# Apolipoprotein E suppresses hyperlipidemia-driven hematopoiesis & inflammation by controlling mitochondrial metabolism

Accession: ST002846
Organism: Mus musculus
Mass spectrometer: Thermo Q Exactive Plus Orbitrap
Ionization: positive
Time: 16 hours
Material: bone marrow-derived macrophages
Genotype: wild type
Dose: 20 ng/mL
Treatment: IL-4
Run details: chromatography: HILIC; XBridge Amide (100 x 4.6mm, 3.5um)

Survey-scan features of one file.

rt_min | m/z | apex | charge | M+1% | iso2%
12.82 | 170.0924 | 1.9e5 | - | - | -
12.82 | 277.9888 | 1.6e5 | - | - | -
12.82 | 353.9838 | 1.6e5 | - | - | -
12.82 | 411.0412 | 1.6e5 | - | - | -
12.82 | 489.0248 | 1.4e5 | - | - | -
12.82 | 334.1370 | 1.2e5 | - | - | -
12.82 | 86.0713 | 1.1e5 | - | - | -
12.82 | 446.1353 | 1.0e5 | - | - | -
12.82 | 350.1112 | 8.0e4 | - | - | -
12.85 | 157.1700 | 1.2e6 | 1 | 10 | -
12.85 | 359.1242 | 6.2e5 | 1 | 15 | -
12.85 | 200.0059 | 5.7e5 | - | - | -
12.85 | 193.9980 | 4.0e5 | - | - | -
12.85 | 375.0983 | 3.0e5 | 1 | 17 | -
12.85 | 386.1239 | 2.6e5 | - | - | -
12.85 | 152.0220 | 1.7e5 | - | - | -
12.85 | 114.0622 | 1.6e5 | - | - | -
12.85 | 172.1192 | 1.4e5 | - | - | -
12.85 | 567.0617 | 1.0e5 | - | - | -
12.88 | 589.0440 | 8.2e5 | 1 | 18 | -
12.88 | 405.0091 | 4.4e5 | - | - | -
12.88 | 265.1162 | 3.4e5 | - | - | -
12.88 | 611.0251 | 2.6e5 | - | - | -
12.88 | 246.1813 | 2.1e5 | - | - | -
12.88 | 215.9799 | 1.6e5 | - | - | -
12.88 | 114.0704 | 1.5e5 | - | - | -
12.88 | 605.0177 | 1.2e5 | - | - | -
12.88 | 391.0657 | 1.1e5 | - | - | -
12.88 | 221.9880 | 1.1e5 | - | - | -
12.88 | 248.1700 | 1.1e5 | - | - | -
12.88 | 105.0460 | 8.7e4 | - | - | -
12.88 | 106.0394 | 8.0e4 | - | - | -
12.88 | 313.9653 | 7.8e4 | - | - | -
12.88 | 104.9960 | 7.5e4 | - | - | -
12.88 | 353.0265 | 7.4e4 | - | - | -
12.91 | 324.0589 | 1.0e6 | 1 | 9 | -
12.91 | 268.9985 | 7.5e5 | 1 | 7 | -
12.91 | 291.0821 | 3.7e5 | - | - | -
12.91 | 331.0449 | 2.8e5 | - | - | -
12.91 | 346.0407 | 2.5e5 | - | - | -
12.91 | 164.9300 | 1.8e5 | - | - | -
12.91 | 313.0641 | 1.6e5 | - | - | -
12.91 | 183.9746 | 1.6e5 | - | - | -
12.91 | 153.0635 | 1.5e5 | - | - | -
12.91 | 315.0673 | 1.5e5 | - | - | -
12.91 | 122.9644 | 1.4e5 | - | - | -
12.91 | 204.9676 | 9.7e4 | - | - | -
12.91 | 626.9987 | 9.6e4 | - | - | -
12.91 | 633.0073 | 9.5e4 | - | - | -
12.91 | 106.9716 | 9.4e4 | - | - | -
12.91 | 180.9039 | 8.9e4 | - | - | -
12.94 | 202.9694 | 1.0e6 | - | - | -
12.94 | 142.9481 | 4.7e5 | - | - | -
12.94 | 128.9535 | 4.0e5 | - | - | -
12.94 | 262.9820 | 2.9e5 | - | - | -
12.94 | 218.9432 | 1.6e5 | - | - | -
12.94 | 158.9221 | 1.4e5 | - | - | -
12.94 | 344.9843 | 1.3e5 | - | - | -
12.94 | 62.9820 | 1.1e5 | - | - | -
12.94 | 351.0014 | 8.4e4 | - | - | -
12.96 | 144.9275 | 1.5e5 | - | - | -
12.96 | 366.0962 | 1.3e5 | - | - | -
12.96 | 173.0784 | 8.7e4 | - | - | -
12.99 | 284.9723 | 2.8e5 | - | - | -
12.99 | 238.0379 | 1.7e5 | - | - | -
12.99 | 347.3167 | 9.8e4 | - | - | -
12.99 | 241.0312 | 7.7e4 | - | - | -
13.02 | 375.0438 | 3.8e5 | - | - | -
13.02 | 142.0199 | 2.2e5 | - | - | -
13.02 | 319.0427 | 1.5e5 | - | - | -
13.02 | 397.0257 | 1.5e5 | - | - | -
13.02 | 305.9490 | 1.0e5 | - | - | -
13.02 | 243.9489 | 8.0e4 | - | - | -
13.05 | 353.0619 | 7.4e5 | 1 | 8 | -
13.05 | 207.9722 | 4.0e5 | - | - | -
13.05 | 283.9670 | 2.0e5 | - | - | -
13.05 | 227.0167 | 1.8e5 | - | - | -
13.05 | 771.2619 | 8.2e4 | - | - | -
13.08 | 297.0610 | 2.0e5 | - | - | -
13.08 | 223.9461 | 1.9e5 | - | - | -
13.08 | 494.0810 | 1.5e5 | - | - | -
13.08 | 181.9804 | 1.1e5 | - | - | -
13.08 | 516.0635 | 1.1e5 | - | - | -
13.08 | 490.0109 | 1.0e5 | - | - | -
13.08 | 498.2193 | 9.8e4 | - | - | -
13.08 | 749.2793 | 7.9e4 | - | - | -
13.10 | 201.9642 | 1.1e6 | - | - | -
13.10 | 327.0091 | 8.1e5 | - | - | -
13.10 | 142.0193 | 2.9e5 | - | - | -
13.10 | 321.0011 | 2.8e5 | - | - | -
13.10 | 364.0650 | 2.6e5 | - | - | -
13.10 | 468.0284 | 2.4e5 | - | - | -
13.10 | 342.9832 | 1.9e5 | - | - | -
13.10 | 142.0895 | 1.8e5 | - | - | -
13.10 | 142.0442 | 1.3e5 | - | - | -
13.10 | 241.9857 | 1.0e5 | - | - | -
13.10 | 267.9933 | 9.5e4 | - | - | -
13.10 | 142.0156 | 9.3e4 | - | - | -
13.10 | 164.0154 | 7.3e4 | - | - | -
13.13 | 446.0464 | 7.1e5 | 1 | 8 | -
